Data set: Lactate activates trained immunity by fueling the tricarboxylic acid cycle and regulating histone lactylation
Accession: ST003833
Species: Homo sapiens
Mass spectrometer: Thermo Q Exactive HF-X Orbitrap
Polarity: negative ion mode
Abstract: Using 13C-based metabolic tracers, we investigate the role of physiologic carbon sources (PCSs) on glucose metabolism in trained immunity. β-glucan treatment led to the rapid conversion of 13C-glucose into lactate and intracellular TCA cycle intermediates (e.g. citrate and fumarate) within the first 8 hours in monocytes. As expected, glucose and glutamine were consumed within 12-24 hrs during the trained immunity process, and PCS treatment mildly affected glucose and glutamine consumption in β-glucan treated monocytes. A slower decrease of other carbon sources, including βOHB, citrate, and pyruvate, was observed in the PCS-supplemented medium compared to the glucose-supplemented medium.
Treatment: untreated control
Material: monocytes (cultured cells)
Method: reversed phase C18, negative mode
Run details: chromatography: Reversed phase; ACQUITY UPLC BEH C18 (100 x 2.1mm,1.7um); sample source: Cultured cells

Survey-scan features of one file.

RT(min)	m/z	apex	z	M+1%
12.90	78.959	6.9e4	-	-
12.90	101.025	2.6e4	-	-
12.90	94.981	1.9e4	-	-
12.90	156.895	1.2e4	-	-
12.90	144.978	6.8e3	-	-
12.90	100.968	4.8e3	-	-
12.90	139.017	4.6e3	-	-
12.91	98.972	4.6e4	-	-
12.91	129.020	2.4e4	1	6
12.91	115.004	1.4e4	-	-
12.91	154.999	1.1e4	-	-
12.91	137.025	8.1e3	-	-
12.91	101.981	4.7e3	-	-
12.92	84.991	1.6e4	-	-
12.92	96.970	1.1e5	-	-
12.92	156.995	6.5e3	-	-
12.93	133.015	8.6e4	-	-
12.93	94.981	2.9e4	-	-
12.93	98.972	2.6e4	-	-
12.93	124.969	7.7e3	-	-
12.93	134.865	4.9e3	-	-
12.93	108.997	3.6e4	-	-
12.94	96.970	1.2e5	-	-
12.94	122.907	3.3e4	-	-
12.94	140.984	2.0e4	-	-
12.94	141.983	1.7e4	-	-
12.95	111.020	3.2e4	-	-
12.95	143.916	2.2e4	-	-
12.95	118.041	6.9e3	-	-
12.95	85.030	1.0e4	-	-
12.95	71.014	5.8e3	-	-
12.96	145.051	1.2e4	-	-
12.96	80.965	4.9e3	-	-
12.96	142.979	6.4e4	-	-
12.96	111.020	3.4e4	-	-
12.96	101.025	2.7e4	-	-
12.97	124.041	2.7e4	-	-
12.97	112.938	3.7e4	-	-
12.97	139.987	5.7e3	-	-
12.99	105.020	2.0e4	-	-
12.99	151.062	4.9e3	-	-
13.00	110.986	4.6e4	-	-
13.00	146.939	3.5e4	-	-
13.00	80.965	6.6e3	-	-
13.00	133.015	8.8e4	-	-
13.01	96.970	1.2e5	-	-
13.01	108.997	3.8e4	-	-
13.01	116.929	1.9e4	-	-
13.01	134.048	9.5e3	-	-
13.01	71.014	6.6e3	-	-
13.01	151.062	5.3e3	-	-
13.02	111.009	2.3e4	-	-
13.02	138.988	1.4e4	-	-
13.02	115.999	5.7e3	-	-
13.02	98.965	5.7e4	-	-
13.02	111.020	3.5e4	-	-
13.02	145.051	1.1e4	-	-
13.02	138.971	6.1e3	-	-
13.03	133.015	8.6e4	-	-
13.03	94.981	8.1e4	-	-
13.03	78.959	7.5e4	-	-
13.03	146.939	4.1e4	-	-
13.03	110.976	2.8e4	-	-
13.03	116.072	2.0e4	-	-
13.03	132.031	1.0e4	-	-
13.03	88.041	2.8e4	-	-
13.03	87.009	2.3e4	-	-
13.04	96.970	1.3e5	-	-
13.04	101.025	3.4e4	-	-
13.04	122.976	7.4e3	-	-
13.05	122.907	3.2e4	-	-
13.05	112.938	5.7e4	-	-
13.05	147.030	1.5e4	-	-
13.06	124.041	3.1e4	-	-
13.06	140.918	3.1e4	-	-
13.06	80.965	1.2e4	-	-
13.06	110.986	5.7e4	-	-
13.06	146.939	5.4e4	-	-
13.07	94.981	9.2e4	-	-
13.07	88.988	8.2e4	-	-
13.07	154.976	6.5e3	-	-
13.08	78.959	7.5e4	-	-
13.08	130.984	1.1e4	-	-
13.08	140.986	5.6e4	-	-
13.08	158.979	3.1e4	-	-
13.08	108.997	2.8e4	-	-
13.08	76.970	1.8e4	-	-
13.09	133.015	8.7e4	-	-
13.09	116.983	9.4e3	-	-
13.10	112.986	9.0e4	-	-
13.10	146.939	5.3e4	-	-
13.10	105.020	1.9e4	1	5
13.11	96.970	1.4e5	-	-
13.11	88.988	1.1e5	-	-
13.11	112.052	9.2e4	-	-
13.11	78.959	8.0e4	-	-
13.11	110.986	6.0e4	-	-
13.11	140.986	6.0e4	-	-
13.11	112.938	5.6e4	-	-
13.11	111.020	3.9e4	-	-
13.11	122.907	3.4e4	-	-
13.11	121.030	2.2e4	-	-
13.11	116.072	2.1e4	-	-
13.11	80.975	1.2e4	-	-
13.13	140.918	3.2e4	-	-
13.13	114.933	5.7e3	-	-
13.14	124.041	3.4e4	-	-
13.14	103.004	2.6e4	1	4
13.14	75.009	8.9e4	-	-
13.14	111.020	3.8e4	-	-
13.14	105.020	2.0e4	-	-
13.14	145.051	9.0e3	-	-
13.15	140.986	6.7e4	-	-
13.15	119.035	3.0e4	-	-
13.15	151.061	4.5e3	-	-
13.16	146.939	6.3e4	-	-
13.16	76.970	2.1e4	-	-
13.16	80.965	1.3e4	-	-
13.17	133.015	8.0e4	-	-
13.17	102.020	1.3e4	-	-
13.17	145.051	8.9e3	-	-
13.17	94.981	1.4e5	-	-
13.17	112.986	7.4e4	-	-
13.17	140.918	3.1e4	-	-
13.18	114.056	7.2e3	-	-
13.19	105.020	2.0e4	-	-
13.19	118.041	6.5e3	-	-
13.19	112.938	5.0e4	-	-
13.19	101.025	3.9e4	-	-
13.20	112.986	7.1e4	-	-
13.20	126.031	2.9e4	-	-
13.20	158.952	6.6e3	-	-
13.21	134.048	9.0e3	-	-
13.21	146.939	8.3e4	-	-
13.21	101.025	4.2e4	-	-
13.21	122.025	3.1e4	-	-
13.21	87.009	2.4e4	-	-
13.21	151.062	4.9e3	-	-
13.22	78.959	6.6e4	-	-
13.22	116.036	2.6e4	-	-
13.22	116.072	2.2e4	-	-
13.22	142.051	2.2e4	-	-
13.23	140.987	7.4e4	1	2
13.23	80.965	1.1e4	-	-
13.23	145.051	8.8e3	-	-
13.24	75.009	9.8e4	-	-
13.25	146.939	8.3e4	-	-
13.25	126.031	2.7e4	-	-
13.26	140.987	7.7e4	-	-
13.27	96.970	1.3e5	-	-
13.27	88.988	8.4e4	-	-
13.27	117.020	2.0e4	-	-
13.28	101.025	4.5e4	-	-
13.28	119.035	3.0e4	-	-
13.28	126.031	2.9e4	-	-
13.28	130.088	2.3e4	-	-
13.28	146.939	8.6e4	-	-
13.29	112.938	4.5e4	-	-
13.29	75.009	1.3e5	-	-
13.29	88.988	8.4e4	-	-
13.29	133.015	5.0e4	-	-
13.29	124.041	4.1e4	-	-
13.29	116.072	2.2e4	-	-
13.29	105.020	2.1e4	-	-
13.30	140.987	8.0e4	-	-
13.30	158.979	2.4e4	-	-
13.30	145.051	7.1e3	-	-
13.30	151.062	4.7e3	-	-
13.31	122.976	9.5e3	-	-
13.32	133.015	4.1e4	-	-
13.32	76.970	2.9e4	-	-
13.32	141.986	5.0e3	-	-
13.33	112.938	4.2e4	-	-
13.33	126.031	3.1e4	-	-
13.34	88.988	7.8e4	-	-
13.34	75.009	1.3e5	-	-
13.34	101.025	4.0e4	-	-
13.35	118.041	5.7e3	-	-
13.35	132.955	4.8e3	-	-
13.36	140.987	8.3e4	-	-
13.36	88.988	8.0e4	-	-
13.36	78.959	3.8e4	-	-
13.37	101.025	4.0e4	-	-
13.39	101.025	4.5e4	-	-
13.39	138.988	1.0e4	-	-
13.39	88.988	8.4e4	-	-
13.40	126.031	2.8e4	-	-
13.40	140.987	8.2e4	-	-
13.42	124.041	3.5e4	-	-
13.42	119.035	2.7e4	-	-
13.43	112.986	5.0e4	-	-
13.44	124.041	4.0e4	-	-
13.45	112.052	7.0e4	-	-
13.45	112.986	4.7e4	-	-
13.45	76.970	2.6e4	-	-
13.45	96.960	5.6e4	-	-
13.45	112.938	3.6e4	-	-
13.46	140.987	7.8e4	-	-
13.47	119.035	2.6e4	-	-
13.47	76.970	2.8e4	-	-
